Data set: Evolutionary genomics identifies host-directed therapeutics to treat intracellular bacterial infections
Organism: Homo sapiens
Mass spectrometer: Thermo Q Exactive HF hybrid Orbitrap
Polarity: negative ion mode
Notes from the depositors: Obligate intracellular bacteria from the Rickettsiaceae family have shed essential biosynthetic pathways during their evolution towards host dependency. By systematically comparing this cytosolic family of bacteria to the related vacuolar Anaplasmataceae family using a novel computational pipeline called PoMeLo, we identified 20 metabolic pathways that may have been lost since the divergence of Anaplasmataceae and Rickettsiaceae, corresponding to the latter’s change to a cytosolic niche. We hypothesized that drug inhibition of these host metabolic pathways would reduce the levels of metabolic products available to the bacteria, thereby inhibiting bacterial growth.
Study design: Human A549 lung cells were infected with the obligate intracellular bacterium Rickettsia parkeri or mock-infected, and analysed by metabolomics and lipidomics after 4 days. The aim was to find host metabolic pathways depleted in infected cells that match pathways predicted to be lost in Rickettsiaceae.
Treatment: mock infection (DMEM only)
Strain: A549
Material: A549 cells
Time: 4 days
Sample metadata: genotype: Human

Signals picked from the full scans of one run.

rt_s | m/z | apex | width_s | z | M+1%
76 | 176.998 | 2.5e5 | 6 | - | -
76 | 169.087 | 2.2e5 | 3 | - | -
76 | 209.834 | 2.0e5 | 8 | - | -
76 | 383.143 | 1.7e5 | 2 | - | -
76 | 273.967 | 1.5e5 | 2 | - | -
76 | 253.827 | 1.2e5 | 11 | - | -
76 | 117.019 | 1.2e5 | 15 | - | -
76 | 323.014 | 1.1e5 | 16 | - | -
76 | 181.838 | 1.0e5 | 11 | - | -
76 | 287.747 | 1.3e6 | 2 | - | -
76 | 289.744 | 1.3e6 | 2 | - | -
76 | 318.737 | 1.1e6 | 2 | - | -
76 | 115.921 | 8.4e5 | 18 | - | -
76 | 379.682 | 7.5e5 | 1 | - | -
76 | 291.741 | 4.4e5 | 2 | - | -
76 | 347.758 | 4.3e5 | 1 | - | -
76 | 315.181 | 3.3e5 | 3 | - | -
76 | 92.996 | 3.2e5 | 2 | - | -
76 | 393.172 | 3.1e5 | 3 | 1 | 27
76 | 256.772 | 2.7e5 | 2 | - | -
76 | 279.797 | 2.5e5 | 1 | - | -
76 | 259.001 | 1.8e5 | 15 | - | -
76 | 115.015 | 1.8e5 | 2 | - | -
76 | 75.009 | 1.7e5 | 16 | - | -
76 | 471.115 | 1.2e5 | 3 | - | -
77 | 229.144 | 7.9e5 | 2 | - | -
77 | 227.129 | 6.8e5 | 3 | 1 | 13
77 | 379.156 | 3.9e5 | 2 | - | -
77 | 183.139 | 3.6e5 | 2 | - | -
77 | 165.128 | 3.3e5 | 2 | - | -
77 | 173.926 | 1.8e5 | 14 | - | -
77 | 369.127 | 1.4e5 | 2 | - | -
77 | 151.040 | 1.4e5 | 3 | - | -
77 | 269.139 | 1.4e5 | 3 | - | -
77 | 241.145 | 1.3e5 | 3 | - | -
77 | 200.093 | 1.1e5 | 2 | - | -
77 | 355.003 | 1.1e5 | 4 | - | -
77 | 313.165 | 4.8e5 | 4 | - | -
77 | 353.234 | 2.2e5 | 2 | - | -
77 | 143.108 | 2.1e5 | 2 | - | -
